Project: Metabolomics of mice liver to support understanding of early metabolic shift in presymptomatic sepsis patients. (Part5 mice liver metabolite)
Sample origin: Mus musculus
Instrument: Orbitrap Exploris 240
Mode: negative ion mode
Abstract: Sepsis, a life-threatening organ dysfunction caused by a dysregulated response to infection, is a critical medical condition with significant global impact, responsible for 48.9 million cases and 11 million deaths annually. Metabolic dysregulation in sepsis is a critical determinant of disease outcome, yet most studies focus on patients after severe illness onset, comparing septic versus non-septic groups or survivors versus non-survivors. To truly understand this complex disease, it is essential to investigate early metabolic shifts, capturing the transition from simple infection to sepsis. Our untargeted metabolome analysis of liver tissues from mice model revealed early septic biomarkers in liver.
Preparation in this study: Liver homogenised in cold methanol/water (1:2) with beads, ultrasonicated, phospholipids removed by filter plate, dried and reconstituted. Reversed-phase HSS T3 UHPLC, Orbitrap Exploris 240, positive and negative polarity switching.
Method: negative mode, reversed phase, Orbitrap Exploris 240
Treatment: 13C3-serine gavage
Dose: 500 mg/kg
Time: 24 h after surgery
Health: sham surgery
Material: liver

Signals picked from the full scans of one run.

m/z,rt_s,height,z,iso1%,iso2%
657.749,748,4.4e4,-,-,-
200.859,751,1.3e5,-,-,-
141.913,751,4.9e4,-,-,-
244.884,751,4.6e4,-,-,-
142.929,751,4.4e4,-,-,-
206.855,752,5.1e4,-,-,-
339.807,752,5.0e4,-,-,-
327.831,754,4.4e4,-,-,-
304.915,754,5.1e4,-,-,-
102.934,757,8.1e4,-,-,-
224.909,758,5.0e4,-,-,-
223.901,759,1.2e5,-,-,-
294.880,759,4.5e4,-,-,-
619.767,760,4.6e4,-,-,-
124.891,762,4.9e4,-,-,-
187.889,763,4.5e4,-,-,-
102.933,763,7.4e4,-,-,-
212.911,766,3.0e5,-,-,-
115.921,766,2.8e5,-,-,-
183.856,766,2.1e5,-,-,-
515.823,766,1.9e5,-,-,-
98.939,766,1.9e5,-,-,-
235.827,766,1.7e5,-,-,-
145.924,766,1.6e5,-,-,-
338.874,766,1.5e5,-,-,-
201.867,766,1.3e5,-,-,-
312.836,766,1.2e5,-,-,-
225.798,766,1.1e5,-,-,-
597.791,766,9.6e4,-,-,-
527.807,766,9.3e4,-,-,-
350.858,766,7.3e4,-,-,-
259.872,766,5.8e4,-,-,-
550.799,766,5.5e4,-,-,-
262.858,766,5.3e4,-,-,-
165.894,766,4.9e4,-,-,-
611.717,766,4.6e4,-,-,-
418.846,766,4.4e4,-,-,-
261.881,767,4.5e4,-,-,-
102.933,768,7.1e4,-,-,-
463.891,769,4.5e4,-,-,-
102.934,773,7.2e4,-,-,-
754.740,774,4.5e4,-,-,-
672.781,775,4.6e4,-,-,-
553.876,775,4.6e4,-,-,-
256.867,775,4.5e4,-,-,-
223.901,775,1.5e5,-,-,-
297.925,776,4.8e4,-,-,-
372.901,776,4.4e4,-,-,-
349.867,777,6.3e4,-,-,-
274.960,778,4.8e4,-,-,-
102.933,779,6.2e4,-,-,-
766.053,780,9.6e4,-,-,-
487.170,780,6.7e4,-,-,-
429.267,780,5.5e4,-,-,-
170.833,780,5.0e4,-,-,-
464.164,781,3.1e5,1,24,28
477.141,781,1.4e5,-,-,-
536.166,781,8.5e4,-,-,-
191.932,781,5.8e4,-,-,-
479.138,781,5.1e4,-,-,-
302.874,781,4.3e4,-,-,-
474.193,781,1.8e5,1,25,-
241.914,781,1.2e5,-,-,-
183.856,781,1.1e5,-,-,-
500.784,781,1.0e5,-,-,-
121.904,781,9.7e4,-,-,-
201.867,781,9.2e4,-,-,-
527.808,781,8.3e4,-,-,-
174.926,781,7.8e4,-,-,-
235.827,781,7.4e4,-,-,-
199.899,781,5.3e4,-,-,-
165.894,781,5.0e4,-,-,-
561.865,781,4.8e4,-,-,-
526.137,782,4.4e4,-,-,-
309.857,785,4.8e4,-,-,-
102.934,786,7.9e4,-,-,-
524.775,786,5.1e4,-,-,-
327.831,786,4.5e4,-,-,-
610.810,788,4.6e4,-,-,-
200.859,791,1.2e5,-,-,-
241.914,791,1.1e5,-,-,-
500.784,791,7.5e4,-,-,-
171.947,791,6.0e4,-,-,-
350.858,791,4.8e4,-,-,-
463.891,794,4.3e4,-,-,-
102.934,795,7.1e4,-,-,-
339.807,795,4.7e4,-,-,-
754.740,796,4.9e4,-,-,-
223.901,798,1.3e5,-,-,-
556.720,799,4.4e4,-,-,-
171.947,802,4.7e4,-,-,-
302.874,802,4.7e4,-,-,-
218.952,802,4.3e4,-,-,-
462.878,806,7.0e4,-,-,-
318.798,806,4.4e4,-,-,-
102.933,807,8.9e4,-,-,-
598.855,809,4.6e4,-,-,-
99.926,810,2.9e5,-,-,-
83.931,810,1.2e5,-,-,-
142.929,810,5.9e4,-,-,-
165.894,810,5.3e4,-,-,-
306.925,810,5.1e4,-,-,-
235.827,811,6.7e4,-,-,-
604.792,811,5.0e4,-,-,-
200.859,812,1.7e5,-,-,-
285.853,812,4.6e4,-,-,-
266.896,813,4.7e4,-,-,-
219.951,814,1.7e5,-,-,-
102.933,814,7.5e4,-,-,-
350.858,816,5.1e4,-,-,-
171.947,816,4.5e4,-,-,-
223.901,817,1.3e5,-,-,-
657.717,817,5.0e4,-,-,-
102.934,817,7.4e4,-,-,-
191.932,820,5.6e4,-,-,-
200.859,821,1.8e5,-,-,-
241.914,821,1.1e5,-,-,-
738.767,822,4.8e4,-,-,-
747.692,825,5.9e4,-,-,-
611.717,827,4.5e4,-,-,-
102.933,828,7.8e4,-,-,-
102.934,833,8.4e4,-,-,-
462.878,834,6.9e4,-,-,-
754.740,834,4.6e4,-,-,-
99.926,835,3.2e5,-,-,-
98.939,835,2.3e5,-,-,-
145.923,835,1.6e5,-,-,-
83.931,835,1.3e5,-,-,-
127.942,835,1.2e5,-,-,-
410.812,835,7.9e4,-,-,-
550.799,835,7.4e4,-,-,-
365.884,835,5.8e4,-,-,-
421.842,835,5.3e4,-,-,-
178.961,835,5.2e4,-,-,-
451.808,835,5.1e4,-,-,-
489.826,835,4.4e4,-,-,-
418.846,836,6.2e4,-,-,-
665.777,836,5.6e4,-,-,-
527.808,837,2.5e5,-,-,-
350.858,837,2.5e5,-,-,-
183.856,837,2.4e5,-,-,-
212.911,837,2.2e5,-,-,-
561.865,837,2.1e5,-,-,-
500.784,837,1.8e5,-,-,-
201.867,837,1.8e5,-,-,-
498.785,837,1.8e5,-,-,-
241.914,837,1.6e5,-,-,-
235.827,837,1.5e5,-,-,-
469.781,837,1.4e5,-,-,-
406.862,837,1.4e5,-,-,-
262.858,837,1.3e5,-,-,-
280.869,837,1.2e5,-,-,-
199.851,837,1.1e5,-,-,-
597.791,837,1.1e5,-,-,-
297.864,837,6.7e4,-,-,-
223.951,837,6.4e4,-,-,-
615.712,837,6.4e4,-,-,-
176.949,837,5.9e4,-,-,-
225.799,837,5.7e4,-,-,-
605.758,837,5.4e4,-,-,-
482.811,837,5.1e4,-,-,-
557.871,837,4.9e4,-,-,-
390.872,837,4.5e4,-,-,-
324.835,840,5.9e4,-,-,-
260.902,840,4.4e4,-,-,-
738.767,841,6.1e4,-,-,-
219.951,842,1.2e5,-,-,-
624.707,843,5.3e4,-,-,-
654.720,845,4.5e4,-,-,-
372.901,846,5.1e4,-,-,-
244.884,847,5.5e4,-,-,-
384.874,847,5.3e4,-,-,-
219.951,848,1.8e5,-,-,-
280.869,848,5.1e4,-,-,-
168.836,850,4.6e4,-,-,-
338.874,850,3.2e5,-,-,-
145.924,850,2.9e5,-,-,-
102.932,850,2.8e5,-,-,-
515.824,850,2.6e5,-,-,-
134.895,850,2.5e5,-,-,-
130.937,850,2.4e5,-,-,-
132.923,850,2.2e5,-,-,-
183.856,850,2.1e5,-,-,-
212.911,850,2.0e5,-,-,-
660.710,850,1.7e5,-,-,-
241.914,850,1.5e5,-,-,-
527.808,850,1.4e5,-,-,-
83.931,850,1.3e5,-,-,-
350.858,850,1.2e5,-,-,-
201.867,850,1.2e5,-,-,-
142.929,850,1.2e5,-,-,-
127.942,850,1.2e5,-,-,-
235.827,850,1.2e5,-,-,-
500.785,850,1.1e5,-,-,-
147.947,850,1.1e5,-,-,-
158.939,850,1.0e5,-,-,-
199.851,850,9.8e4,-,-,-
597.790,850,8.6e4,-,-,-
86.947,850,8.5e4,-,-,-
136.892,850,8.5e4,-,-,-
312.836,850,8.2e4,-,-,-
229.862,850,8.0e4,-,-,-
114.949,850,6.3e4,-,-,-
342.825,850,6.3e4,-,-,-
131.935,850,5.6e4,-,-,-
418.846,850,5.3e4,-,-,-
171.947,850,4.6e4,-,-,-
678.796,850,4.5e4,-,-,-
271.874,852,4.8e4,-,-,-
209.919,853,5.5e4,-,-,-
604.793,855,4.5e4,-,-,-
309.857,855,4.5e4,-,-,-
619.767,856,5.4e4,-,-,-
385.163,861,5.2e4,-,-,-
503.156,862,4.8e4,-,-,-
452.923,862,4.6e4,-,-,-
454.135,863,1.5e5,1,22,-
304.915,863,6.2e4,-,-,-
654.806,863,4.6e4,-,-,-
417.849,863,4.4e4,-,-,-
466.161,863,7.1e4,-,-,-
633.167,863,6.8e4,-,-,-
383.190,864,1.9e5,1,25,-
425.170,864,1.8e5,1,36,-
402.163,864,1.5e5,-,-,-
190.888,864,7.4e4,-,-,-
428.187,864,6.3e4,-,-,-
440.155,864,5.3e4,-,-,-
410.198,864,5.2e4,-,-,-
142.929,864,5.0e4,-,-,-
225.799,864,4.9e4,-,-,-
357.922,865,5.9e4,-,-,-
474.193,865,3.3e5,-,-,-
450.184,865,1.3e5,1,22,36
470.198,865,8.6e4,-,-,-
445.239,865,7.6e4,-,-,-
473.191,865,7.1e4,-,-,-
712.459,865,6.0e4,-,-,-
257.920,865,5.2e4,-,-,-
460.213,866,1.9e5,1,30,-
456.131,866,9.3e4,-,-,-
444.106,866,7.8e4,-,-,-
488.829,868,2.2e5,-,-,-
464.164,868,2.0e5,1,24,-
200.859,868,1.6e5,-,-,-
219.951,868,1.4e5,-,-,-
338.874,868,1.4e5,-,-,-
223.901,868,1.4e5,-,-,-
556.817,868,9.3e4,-,-,-
475.196,868,8.0e4,-,-,-
550.800,868,6.9e4,-,-,-
262.858,868,5.1e4,-,-,-
259.872,868,4.3e4,-,-,-
487.170,869,8.9e4,-,-,-
575.125,869,4.6e4,-,-,-
446.103,871,7.4e4,-,-,-
312.837,871,5.0e4,-,-,-
452.923,871,4.6e4,-,-,-
143.914,871,4.5e4,-,-,-
136.892,871,4.4e4,-,-,-
385.163,871,5.5e4,-,-,-
191.932,875,5.3e4,-,-,-
223.901,876,1.1e5,-,-,-
793.691,878,4.5e4,-,-,-
219.951,879,1.3e5,-,-,-
462.878,880,5.9e4,-,-,-
327.831,881,4.4e4,-,-,-
219.951,885,1.5e5,-,-,-
527.808,885,5.1e4,-,-,-
500.784,885,5.0e4,-,-,-
200.859,887,2.0e5,-,-,-
201.867,887,7.2e4,-,-,-
619.767,890,4.4e4,-,-,-
259.872,891,5.6e4,-,-,-
425.170,891,4.8e4,-,-,-
136.892,891,4.5e4,-,-,-
141.936,892,4.4e4,-,-,-
149.004,893,4.8e4,-,-,-
200.859,895,2.4e5,-,-,-
102.932,895,1.1e5,-,-,-
